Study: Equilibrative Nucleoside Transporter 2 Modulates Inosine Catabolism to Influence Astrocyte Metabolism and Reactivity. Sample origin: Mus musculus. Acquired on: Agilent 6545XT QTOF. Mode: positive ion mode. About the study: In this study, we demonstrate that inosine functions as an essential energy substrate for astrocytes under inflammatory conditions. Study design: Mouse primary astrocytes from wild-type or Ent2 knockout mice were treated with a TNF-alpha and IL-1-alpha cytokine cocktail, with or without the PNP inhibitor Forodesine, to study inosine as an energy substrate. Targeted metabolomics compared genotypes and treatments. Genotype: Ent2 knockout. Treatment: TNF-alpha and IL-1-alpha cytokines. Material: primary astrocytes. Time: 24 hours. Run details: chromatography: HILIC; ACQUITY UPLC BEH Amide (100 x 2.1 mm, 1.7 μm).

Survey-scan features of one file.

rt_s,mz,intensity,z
282,78.985,2.6e2,-
282,245.113,1.2e3,-
282,99.044,3.5e2,-
282,123.055,3.2e2,-
283,82.914,5.6e2,-
283,55.018,4.7e2,-
283,200.095,4.7e2,-
283,213.208,3.7e2,-
283,139.051,3.2e2,-
284,125.107,1.1e3,-
284,178.873,9.7e2,-
285,354.779,5.0e2,-
285,157.169,2.9e2,-
285,186.197,2.7e2,-
285,169.086,2.6e2,-
286,103.955,5.5e2,-
286,111.080,4.3e2,-
286,125.071,4.2e2,-
287,282.839,6.5e2,-
287,404.776,4.5e2,-
287,249.108,8.2e2,-
287,128.126,5.8e2,-
287,102.056,4.5e2,-
287,139.095,3.2e2,-
288,120.066,8.2e2,-
288,420.751,5.5e2,-
288,237.195,2.5e2,-
289,56.050,3.9e2,-
289,138.066,5.6e2,-
289,204.226,5.1e2,-
289,436.724,3.4e2,-
290,156.149,6.0e2,-
290,231.097,4.9e2,-
290,213.208,3.2e2,-
291,308.091,1.3e3,-
291,346.047,1.3e3,-
291,156.077,1.1e3,-
291,100.112,8.3e2,-
291,463.958,8.2e2,-
291,330.073,7.1e2,-
291,447.985,6.5e2,-
291,485.939,4.7e2,-
291,465.332,2.7e2,-
291,95.060,4.1e2,-
291,232.140,3.7e2,-
292,436.138,6.7e2,-
292,99.099,5.8e2,-
292,112.077,2.8e2,-
292,225.132,6.3e2,-
292,196.856,3.4e2,-
293,58.065,1.2e3,-
293,261.174,9.0e2,-
293,123.055,3.4e2,-
294,73.085,9.5e2,-
294,298.813,7.0e2,-
294,122.097,4.5e2,-
294,427.376,3.1e2,-
294,100.075,2.7e2,-
295,109.064,3.7e2,-
295,186.197,3.5e2,-
295,99.081,1.2e3,-
295,404.777,5.2e2,-
296,162.899,5.9e2,-
296,222.113,5.9e2,-
296,322.831,4.2e2,-
296,436.724,3.2e2,-
296,142.142,6.1e2,-
296,471.102,4.7e2,-
297,266.865,3.5e2,-
297,338.805,5.7e2,-
297,560.078,4.9e2,-
297,246.181,4.7e2,-
297,200.095,4.3e2,-
297,101.060,2.7e2,-
297,479.245,2.7e2,-
299,98.975,7.6e2,-
299,144.927,1.2e3,-
299,152.070,4.8e2,-
299,109.076,4.6e2,-
299,157.169,4.1e2,-
299,108.081,3.9e2,-
300,81.070,6.1e2,-
300,153.091,2.9e2,-
301,468.093,1.0e3,-
301,96.081,8.1e2,-
301,408.008,4.8e2,-
301,100.076,3.5e2,-
301,426.047,1.3e3,-
301,386.025,7.9e2,-
301,370.052,7.2e2,-
301,75.092,4.9e2,-
301,423.981,4.7e2,-
302,59.061,5.4e2,-
302,515.155,1.1e3,-
302,119.036,4.3e2,-
303,139.051,3.5e2,-
304,237.194,2.9e2,-
304,338.064,3.4e2,-
305,153.138,4.7e2,-
305,127.075,3.2e2,-
